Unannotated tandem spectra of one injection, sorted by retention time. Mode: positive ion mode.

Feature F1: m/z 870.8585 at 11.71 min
Ion m/z	Intensity
227.061	100.0
243.181	12.7
247.288	11.2
363.104	17.5
364.102	12.1
431.124	32.8
499.131	17.1
567.163	24.5
703.196	20.0
867.991	12.3

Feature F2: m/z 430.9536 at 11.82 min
Ion m/z	Intensity
159.042	25.3
160.838	5.5
161.096	6.5
221.241	4.7
227.061	100.0
229.063	7.7
251.007	5.0
295.085	10.9
428.430	5.6
429.428	4.8

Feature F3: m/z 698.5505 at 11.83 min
Ion m/z	Intensity
159.038	17.4
227.060	100.0
229.113	8.2
295.074	10.1
363.094	25.2
431.125	45.2
499.139	25.7
567.163	31.1
580.506	8.0
635.182	8.3

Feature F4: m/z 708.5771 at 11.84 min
Ion m/z	Intensity
439.415	21.5
495.504	100.0
496.508	35.5
497.507	15.9
551.596	35.4
552.594	15.2
607.681	25.0
663.771	66.6
664.773	37.7
665.786	16.3

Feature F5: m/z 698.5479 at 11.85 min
Ion m/z	Intensity
119.142	25.3
227.059	100.0
243.304	10.9
363.104	26.4
431.123	43.3
499.144	17.8
567.164	38.1
568.180	14.1
635.181	11.3
696.982	10.4

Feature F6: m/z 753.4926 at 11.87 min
Ion m/z	Intensity
159.039	5.9
227.060	14.4
436.517	6.8
447.534	5.6
685.764	100.0
686.770	52.8
687.776	13.6
709.724	11.2
710.725	7.0
711.716	17.7

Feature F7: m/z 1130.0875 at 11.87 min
Ion m/z	Intensity
159.043	11.0
227.062	30.0
243.045	13.0
338.106	8.9
363.091	11.0
431.124	12.4
466.758	100.0
467.762	45.1
468.765	15.9
663.760	11.0

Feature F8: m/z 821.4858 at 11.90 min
Ion m/z	Intensity
146.188	12.6
162.191	11.8
227.059	23.3
335.291	8.9
363.109	12.3
431.116	12.1
685.766	100.0
686.767	49.4
688.774	17.3
690.697	10.0

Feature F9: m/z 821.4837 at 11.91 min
Ion m/z	Intensity
159.036	15.9
227.062	37.0
417.433	10.6
431.115	12.3
488.554	9.9
516.153	11.8
685.766	100.0
686.774	47.8
687.768	17.3
777.541	11.8

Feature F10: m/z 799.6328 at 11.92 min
Ion m/z	Intensity
133.138	18.1
136.177	100.0
137.176	18.6
159.042	31.1
227.061	36.9
363.099	14.1
431.124	17.4
685.768	21.6
686.769	17.9
797.143	12.0

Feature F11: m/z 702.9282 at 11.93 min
Ion m/z	Intensity
159.041	66.8
227.061	87.4
363.101	35.1
431.121	100.0
439.405	20.6
495.503	26.8
499.142	18.0
567.161	25.8
663.772	44.9
699.812	14.5

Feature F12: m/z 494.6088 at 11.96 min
Ion m/z	Intensity
159.040	41.2
227.062	100.0
295.084	10.1
349.272	9.4
353.087	8.7
363.102	8.7
425.345	11.9
431.115	13.0
437.434	9.4
492.784	14.8

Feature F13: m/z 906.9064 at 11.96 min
Ion m/z	Intensity
159.040	20.4
227.062	100.0
363.102	66.0
431.123	82.8
567.159	22.6
635.185	19.8
703.196	24.0
771.231	38.7
903.997	56.4
905.002	47.9

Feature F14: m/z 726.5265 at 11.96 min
Ion m/z	Intensity
685.767	100.0
686.771	45.8
687.772	11.6

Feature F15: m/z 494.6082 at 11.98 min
Ion m/z	Intensity
159.039	34.4
186.957	12.3
227.062	100.0
295.077	20.7
357.328	18.4
381.998	13.6
425.326	12.6
472.578	11.5
492.774	12.9
492.852	15.5

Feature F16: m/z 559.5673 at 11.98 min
Ion m/z	Intensity
159.042	57.5
227.059	100.0
283.338	39.2
448.327	40.8
467.267	40.8
513.620	40.0
516.760	64.2
517.768	49.2
556.805	90.8
557.852	41.7

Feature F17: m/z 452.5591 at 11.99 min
Ion m/z	Intensity
159.040	41.8
227.063	100.0
352.986	38.8
371.334	52.1
387.322	61.2
387.363	36.8
393.409	40.8
413.426	38.8
415.485	50.0
436.702	37.8

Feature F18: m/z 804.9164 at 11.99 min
Ion m/z	Intensity
146.188	100.0
159.041	6.2
227.060	40.7
229.069	6.0
363.105	16.4
431.124	14.6
473.140	6.2
499.141	14.8
567.159	17.1
771.224	14.5

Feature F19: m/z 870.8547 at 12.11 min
Ion m/z	Intensity
159.002	14.4
159.036	10.4
227.008	100.0
242.981	12.7
295.012	14.8
363.016	18.5
431.019	38.7
499.026	28.5
567.030	17.7
867.780	15.5

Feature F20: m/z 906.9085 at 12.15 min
Ion m/z	Intensity
159.005	15.3
227.006	100.0
363.015	27.7
431.019	25.5
499.017	23.8
567.025	23.8
635.029	31.2
703.038	25.1
771.039	48.0
903.776	19.2

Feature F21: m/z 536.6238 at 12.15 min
Ion m/z	Intensity
197.131	54.9
227.007	80.5
284.162	58.5
299.134	100.0
431.024	54.9
469.912	63.4
494.655	76.8
533.957	53.6
533.994	53.6
534.731	87.8

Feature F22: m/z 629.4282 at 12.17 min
Ion m/z	Intensity
117.089	24.5
123.118	22.7
214.150	29.2
226.950	100.0
243.176	25.0
275.177	30.6
362.925	47.7
561.580	25.9
627.534	31.0
627.577	31.9

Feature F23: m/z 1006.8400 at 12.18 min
Ion m/z	Intensity
226.952	100.0
362.930	41.6
430.913	22.4
466.532	15.8
566.893	13.2
634.883	16.6
702.866	21.3
770.847	10.9
840.824	11.7
975.305	10.7

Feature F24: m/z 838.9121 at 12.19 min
Ion m/z	Intensity
158.965	11.0
226.952	100.0
294.942	7.2
362.928	14.1
430.913	22.7
498.900	9.8
566.890	45.5
634.879	22.3
702.865	53.5
770.849	9.8

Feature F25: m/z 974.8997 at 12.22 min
Ion m/z	Intensity
226.950	100.0
227.959	10.8
294.935	10.6
362.925	25.5
430.916	11.7
566.880	9.7
702.859	15.4
770.850	16.2
838.835	23.0
906.813	10.2

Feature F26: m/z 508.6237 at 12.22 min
Ion m/z	Intensity
106.948	73.0
226.952	100.0
254.290	76.2
371.161	77.8
373.247	87.3
464.515	71.4
472.757	82.6
502.356	77.8
505.509	74.6
506.533	92.1

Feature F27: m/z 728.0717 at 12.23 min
Ion m/z	Intensity
226.954	3.7
685.434	100.0
686.438	48.5
687.444	14.9
687.508	3.3
688.445	4.2
703.441	3.2

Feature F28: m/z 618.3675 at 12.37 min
Ion m/z	Intensity
315.059	66.6
317.054	37.3
333.068	80.7
335.067	63.5
521.223	100.0
522.229	24.2
523.223	40.9
577.288	71.5
578.291	29.3
579.288	33.9

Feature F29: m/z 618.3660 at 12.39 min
Ion m/z	Intensity
315.058	79.7
316.062	27.0
317.058	40.3
333.066	100.0
335.069	63.0
521.224	54.2
523.224	25.0
577.286	63.4
579.285	57.6
580.285	22.3

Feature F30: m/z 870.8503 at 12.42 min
Ion m/z	Intensity
158.963	30.5
226.951	100.0
294.943	12.2
362.925	17.9
430.915	37.1
498.896	19.2
566.886	28.4
602.290	11.2
702.862	21.5
868.554	13.3

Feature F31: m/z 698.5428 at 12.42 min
Ion m/z	Intensity
158.965	13.5
226.951	100.0
362.926	19.2
394.873	11.6
430.913	71.7
431.906	12.9
498.902	29.6
566.884	54.9
634.871	11.5
696.649	18.3

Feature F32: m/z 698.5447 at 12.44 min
Ion m/z	Intensity
158.962	22.5
226.952	100.0
294.937	17.0
311.292	12.0
362.925	31.0
430.912	99.1
431.921	10.4
498.897	24.7
566.884	35.3
635.873	10.3

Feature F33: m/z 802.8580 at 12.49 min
Ion m/z	Intensity
146.115	15.4
146.142	13.2
158.963	33.5
226.953	100.0
294.927	15.2
362.926	18.9
430.910	16.3
498.896	16.9
566.888	13.6
702.865	14.6

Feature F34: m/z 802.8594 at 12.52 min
Ion m/z	Intensity
152.181	8.7
158.960	12.4
226.951	100.0
227.954	13.5
289.908	8.7
362.925	31.4
363.926	13.5
430.913	43.2
498.904	17.9
800.649	9.5

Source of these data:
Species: Cyanobacteria
Acquired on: maXis
Preparation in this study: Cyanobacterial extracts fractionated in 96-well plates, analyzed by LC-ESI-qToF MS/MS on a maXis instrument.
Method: LC-ESI-qToF MS/MS, maXis
Study: Cyanobacteria
Accession: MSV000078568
